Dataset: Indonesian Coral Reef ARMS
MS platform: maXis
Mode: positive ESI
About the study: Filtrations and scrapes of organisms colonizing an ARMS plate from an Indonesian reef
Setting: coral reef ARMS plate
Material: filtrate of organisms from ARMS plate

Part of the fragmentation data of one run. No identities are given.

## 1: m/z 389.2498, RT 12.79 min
MZ,Relative intensity
389.248,100
387.233,10
371.199,7
387.167,6
234.161,6
266.094,5
165.049,5
223.090,5
135.048,5
181.050,5
277.140,5
301.211,5
180.072,5
288.177,4
121.963,4
179.135,4
235.124,4
243.129,4
332.209,4
131.004,4
328.162,4
335.168,4
178.983,4
259.118,4
354.762,4
103.950,4
205.082,4
250.149,4
271.173,4
293.131,4
341.193,4
158.108,4
255.119,4
346.166,4
387.283,4
193.120,3

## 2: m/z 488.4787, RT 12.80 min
MZ,Relative intensity
486.386,100
263.151,90
486.371,90
305.134,85
208.025,73
237.112,68
249.115,67
341.196,66
385.339,66
401.300,66
191.136,65
193.082,65
261.142,65
223.084,63
277.175,63
301.207,63
419.242,62
421.182,62
468.091,62
148.957,61
375.271,61
389.326,61
423.227,61
290.170,59
201.950,58
232.109,58
247.168,58
273.153,58
441.527,58
149.090,57
191.018,57
216.918,57
366.902,57
175.028,56
219.095,56
226.946,56

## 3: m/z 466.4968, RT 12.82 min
MZ,Relative intensity
466.498,100
464.304,30
463.291,16
250.192,15
464.237,13
256.276,11
305.255,10
267.917,9
123.040,9
184.104,8
220.093,8
407.229,8
277.181,8
333.154,8
179.106,8
411.236,8
223.139,8
191.063,8
247.125,8
251.096,8
253.153,8
211.055,7
251.159,7
214.212,7
463.360,7
152.147,7
191.181,7
195.098,7
235.122,7
463.489,7
242.257,7
181.086,7
243.264,7
335.239,7
351.174,7
353.191,7

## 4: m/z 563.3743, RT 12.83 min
MZ,Relative intensity
226.950,100
563.375,39
158.963,36
282.312,24
561.359,21
284.297,20
391.251,13
506.564,13
520.579,12
561.427,11
560.370,10
506.332,10
561.215,9
560.400,9
548.561,9
201.044,8
237.147,8
376.273,8
103.851,8
291.153,8
222.019,7
561.734,7
253.062,7
277.146,7
279.091,7
329.157,7
334.267,7
123.054,7
217.121,7
267.071,7
418.415,7
178.083,7
287.149,7
292.125,7
377.138,7
471.381,7

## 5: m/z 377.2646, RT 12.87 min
MZ,Relative intensity
375.250,100
193.082,38
279.125,32
187.035,31
263.170,31
249.076,30
243.118,30
221.142,29
175.031,27
291.177,27
361.201,27
278.181,26
319.190,26
289.105,26
191.073,25
212.071,25
317.173,25
122.095,24
147.949,24
163.110,24
237.110,24
249.179,24
277.137,24
321.245,24
207.149,24
224.864,24
181.078,23
208.058,23
309.126,23
375.335,23
247.122,22
331.206,22
136.111,21
318.181,21
364.951,21
158.966,20

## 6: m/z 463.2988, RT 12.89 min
MZ,Relative intensity
463.304,100
461.356,23
461.273,17
460.310,14
193.082,14
207.100,13
403.275,13
373.228,13
237.110,13
135.042,13
405.193,12
403.313,11
359.790,9
400.235,9
266.281,9
151.130,8
245.127,8
443.321,8
461.774,8
351.178,8
405.239,8
186.085,8
273.151,8
279.159,8
307.085,8
328.127,8
233.115,8
257.124,8
293.173,8
335.168,8
242.245,7
277.139,7
325.091,7
385.298,7
226.956,7
279.118,7

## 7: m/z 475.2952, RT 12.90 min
MZ,Relative intensity
473.356,100
473.305,93
473.277,76
341.095,70
473.371,69
135.001,67
319.188,63
460.348,61
277.179,57
473.290,57
273.135,55
137.134,52
415.361,52
326.036,50
163.080,48
173.135,48
277.139,46
472.359,45
323.861,43
361.264,43
405.216,43
322.127,43
121.100,42
193.093,42
252.131,42
446.936,41
271.125,40
389.305,40
429.335,40
109.098,39
179.101,39
273.069,39
343.138,39
193.079,38
360.315,38
401.303,38

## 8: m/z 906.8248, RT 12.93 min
MZ,Relative intensity
430.973,100
498.964,63
226.984,57
362.980,51
155.131,34
566.966,33
703.948,21
297.181,20
401.180,20
904.975,19
136.129,18
451.957,18
522.653,18
608.965,18
249.189,17
273.140,17
499.952,17
522.398,17
351.253,16
352.078,16
826.642,16
829.076,16
819.054,16
244.987,15
903.991,15
381.237,15
431.987,15
188.230,15
370.065,15
507.300,15
819.783,15
130.068,14
317.158,14
377.221,14
435.036,14
463.223,14

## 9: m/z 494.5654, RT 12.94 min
MZ,Relative intensity
158.986,100
492.600,66
357.127,39
379.230,39
253.195,39
124.028,37
137.076,34
410.310,34
492.406,34
125.112,34
297.128,34
193.148,33
357.281,33
361.273,33
360.203,32
425.281,32
427.372,32
491.339,31
109.080,30
292.131,30
404.356,30
306.191,30
431.436,30
95.099,29
195.112,29
211.122,29
289.135,29
318.833,29
321.208,29
367.218,29
419.386,29
123.058,28
197.110,28
237.938,28
269.285,28
331.223,28

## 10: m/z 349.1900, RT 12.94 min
MZ,Relative intensity
347.252,100
149.149,53
144.020,48
235.158,48
261.228,48
163.133,46
218.143,46
347.306,44
130.002,43
233.136,42
288.188,42
293.218,42
163.085,39
302.319,39
204.161,38
220.168,38
263.242,36
292.169,35
259.162,34
263.199,34
291.159,34
228.130,33
290.233,30
291.190,30
304.167,30
279.160,29
347.199,28
121.115,27
205.146,26
191.123,24
345.905,22

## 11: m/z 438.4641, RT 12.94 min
MZ,Relative intensity
436.359,100
435.335,97
122.120,93
137.069,81
399.289,77
301.221,76
245.108,71
306.180,71
436.798,71
307.177,70
165.073,69
248.200,69
371.206,69
256.293,67
307.289,67
387.328,67
175.135,66
249.220,66
327.146,66
80.996,64
151.163,64
283.192,63
327.031,63
335.228,63
339.237,63
389.250,61
403.384,61
321.252,60
363.250,60
301.254,59
380.247,59
121.113,57
297.171,57
309.176,57
319.348,57
325.148,57

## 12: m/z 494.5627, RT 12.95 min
MZ,Relative intensity
494.563,100
226.949,37
492.291,24
158.964,16
492.327,13
491.276,12
321.272,11
286.312,10
267.704,10
492.547,10
164.102,8
122.867,8
492.579,8
473.797,8
261.192,7
427.311,7
492.255,7
117.088,7
357.094,7
363.209,7
123.117,7
220.095,7
281.132,7
462.236,7
165.055,7
323.173,7
485.417,7
169.047,7
491.322,7
211.158,7
327.113,7
406.795,7
454.108,7
460.453,7
307.153,7
321.231,7

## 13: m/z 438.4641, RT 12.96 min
MZ,Relative intensity
438.463,100
193.083,16
436.268,15
181.078,15
309.166,12
195.094,11
305.162,11
435.264,10
435.317,8
436.229,8
405.387,8
225.152,7
291.124,7
347.297,7
380.180,7
195.033,7
205.074,7
419.269,7
186.177,7
164.080,7
183.059,7
235.164,7
239.087,7
284.288,7
307.213,7
121.060,6
132.154,6
224.093,6
333.189,6
375.233,6
435.230,6
246.168,6
305.245,6
339.254,6
371.160,6
399.219,6

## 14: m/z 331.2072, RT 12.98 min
MZ,Relative intensity
331.207,100
135.116,11
273.105,11
230.125,10
221.260,9
243.136,9
87.064,9
125.019,8
197.112,8
158.031,8
123.046,7
185.113,7
182.186,7
237.067,7
237.104,7
123.115,7
149.062,7
275.148,7
285.145,7
163.074,6
152.139,6
271.092,6
290.141,6
329.197,6
268.272,5
274.162,5
203.044,5
257.133,5
128.973,4
142.077,4
142.093,3
182.094,3
260.152,2

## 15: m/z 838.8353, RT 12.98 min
MZ,Relative intensity
430.911,100
226.949,76
498.897,72
294.936,56
362.924,53
510.557,52
511.561,51
499.924,25
566.895,23
295.936,22
281.143,22
445.367,20
771.582,20
227.947,19
286.326,19
137.113,19
621.412,18
243.937,18
367.204,18
523.608,18
579.379,18
719.816,18
829.795,17
155.154,17
295.108,17
430.965,17
453.935,17
770.831,17
835.809,17
419.196,16
163.904,16
331.292,16
564.935,16
634.874,16
637.325,16
769.543,16

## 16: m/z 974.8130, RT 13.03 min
MZ,Relative intensity
430.911,100
510.556,98
566.888,85
226.944,74
511.562,50
498.906,45
174.938,43
634.870,37
971.799,27
568.916,26
531.558,24
302.997,22
567.934,22
465.276,22
972.714,22
242.928,22
367.158,22
463.033,22
536.581,22
431.911,21
472.876,21
466.324,21
220.063,20
313.131,20
700.784,20
277.119,20
788.849,20
419.474,19
481.248,19
523.588,19
657.566,19
940.477,19
309.167,19
537.415,19
461.390,18
522.597,18

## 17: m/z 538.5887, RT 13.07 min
MZ,Relative intensity
538.593,100
536.611,68
286.309,20
256.258,19
504.343,16
519.360,16
131.007,16
368.213,15
282.315,14
453.292,14
284.297,14
400.997,14
121.060,14
337.221,14
495.256,14
269.130,13
535.347,13
285.113,13
457.314,13
524.963,13
200.950,13
123.108,13
226.951,13
363.784,13
333.147,12
111.050,12
148.092,12
265.960,12
285.303,12
400.877,12
138.061,12
158.960,12
471.312,12
520.583,12
233.116,12
193.085,11

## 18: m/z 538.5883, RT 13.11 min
MZ,Relative intensity
538.590,100
536.612,52
286.312,22
193.122,15
480.017,15
534.360,15
506.283,15
503.822,14
189.077,14
284.328,14
447.297,14
352.221,14
291.144,13
151.145,13
508.286,13
217.101,13
329.157,12
471.253,12
123.083,12
247.092,12
352.188,12
467.283,12
183.056,12
203.023,12
171.102,11
210.085,11
226.948,11
309.190,11
363.790,11
300.158,11
53.941,11
227.850,11
473.174,11
191.072,11
257.074,11
284.296,11

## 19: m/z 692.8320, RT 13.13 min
MZ,Relative intensity
226.952,100
216.920,41
420.883,22
690.426,19
158.962,18
352.896,18
362.924,17
341.188,16
459.796,12
242.926,12
270.979,12
482.274,11
227.955,11
138.066,11
354.897,11
594.587,11
218.921,10
236.208,10
279.129,10
329.695,10
422.232,10
243.147,10
178.054,10
430.921,10
175.140,10
217.911,10
690.536,10
157.999,9
253.291,9
269.965,9
410.867,9
188.022,9
285.049,9
690.568,9
624.302,9
689.511,9

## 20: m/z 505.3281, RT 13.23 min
MZ,Relative intensity
505.334,100
158.962,68
503.329,35
503.270,30
503.365,22
321.214,22
115.078,19
249.148,19
414.270,19
253.121,18
177.054,18
293.174,18
297.065,18
378.911,18
164.917,17
174.937,17
443.339,17
503.414,17
236.899,17
256.869,17
415.252,17
197.133,16
127.981,16
319.194,16
387.224,16
398.391,16
497.306,16
226.951,16
254.286,16
235.123,15
348.030,15
354.836,15
129.984,15
325.803,15
322.013,14
340.795,14

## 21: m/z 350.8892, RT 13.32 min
MZ,Relative intensity
349.191,100
214.910,53
137.099,42
275.955,42
331.155,36
269.901,35
281.868,34
261.071,33
271.037,33
214.953,32
279.976,32
291.122,32
225.075,32
334.907,32
346.942,31
198.942,29
249.012,29
185.936,28
298.906,27
347.172,27
90.974,27
189.155,27
204.935,27
218.887,27
250.110,27
250.932,26
254.904,26
272.014,26
233.961,25
239.112,25
303.188,25
231.953,24
235.974,24
269.094,24
271.132,24
291.144,24

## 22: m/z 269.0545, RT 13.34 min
MZ,Relative intensity
130.997,100
98.974,67
149.007,47
112.990,38
199.139,34
189.161,33
136.057,30
174.902,30
176.959,28
143.996,28
211.075,27
205.882,26
129.925,26
170.948,26
147.988,25
219.043,24
196.945,24
123.111,23
133.010,23
249.035,23
152.946,22
177.014,22
169.934,22
242.882,22
105.918,20
178.907,20
216.857,20
198.045,20
96.995,19
114.949,19
182.041,19
100.989,17
167.020,17
199.018,17
99.080,17
143.960,17

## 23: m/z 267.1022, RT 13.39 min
MZ,Relative intensity
130.999,100
142.015,30
112.989,27
149.014,25
110.975,25
121.954,23
157.978,23
199.940,21
206.036,21
163.118,20
165.089,20
167.021,20
161.986,19
181.939,19
228.944,19
172.936,18
200.931,18
98.978,17
230.945,16
162.930,16
177.006,16
179.032,16
180.941,16
185.066,16
187.964,16
206.868,16
105.053,15
124.937,15
121.098,14
132.838,11
168.996,7
128.960,6

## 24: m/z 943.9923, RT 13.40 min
MZ,Relative intensity
943.988,100
789.203,38
723.698,36
776.658,35
772.650,33
759.720,31
774.416,30
349.244,27
757.758,27
821.749,27
788.772,26
717.709,25
612.203,24
522.261,23
720.789,20
882.795,20
785.734,18
929.378,18
783.805,17
605.877,17
738.746,14
758.689,12
821.663,11
484.818,11
757.308,8
633.257,5

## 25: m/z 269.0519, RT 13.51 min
MZ,Relative intensity
131.000,100
149.012,54
177.007,50
195.018,43
198.000,20
179.987,18
177.078,17
100.989,17
118.004,16
155.130,16
246.976,15
173.966,15
161.961,14
169.981,14
196.943,14
178.011,13
230.890,13
113.991,13
160.972,13
172.181,13
123.079,13
167.023,12
188.970,12
250.945,12
177.110,12
217.121,12
248.984,12
125.010,11
177.046,11
235.016,11
239.926,11
158.905,10
206.995,10
72.086,10
107.085,10
187.056,10

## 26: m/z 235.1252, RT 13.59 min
MZ,Relative intensity
131.002,100
161.956,95
228.965,77
115.955,75
177.976,57
136.917,56
158.855,52
177.017,51
177.923,51
231.050,51
120.954,49
194.989,48
136.080,47
183.909,47
186.007,46
104.947,45
163.975,45
166.985,45
140.953,44
176.945,44
158.963,43
173.971,43
178.963,43
212.958,42
160.950,41
107.945,40
177.993,40
192.096,40
194.003,40
166.967,39
178.907,39
198.928,39
213.970,39
185.936,38
204.929,38
213.918,38

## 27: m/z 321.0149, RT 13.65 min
MZ,Relative intensity
228.968,100
246.978,38
319.208,22
263.140,18
190.000,17
303.138,16
258.979,16
213.950,15
230.020,15
230.954,14
129.098,14
126.097,14
276.130,14
293.170,14
230.839,13
248.985,13
263.163,13
223.059,13
193.996,13
197.088,12
223.094,12
127.118,12
227.087,12
319.143,12
131.005,12
152.944,12
201.177,12
261.142,11
263.114,11
286.927,11
117.954,11
210.960,11
164.134,10
221.101,10
277.034,10
262.150,10

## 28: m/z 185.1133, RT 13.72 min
MZ,Relative intensity
98.964,100
165.068,44
116.969,43
110.977,40
122.947,40
119.973,37
107.945,32
118.959,29
104.957,28
176.988,23
118.937,16
151.812,5
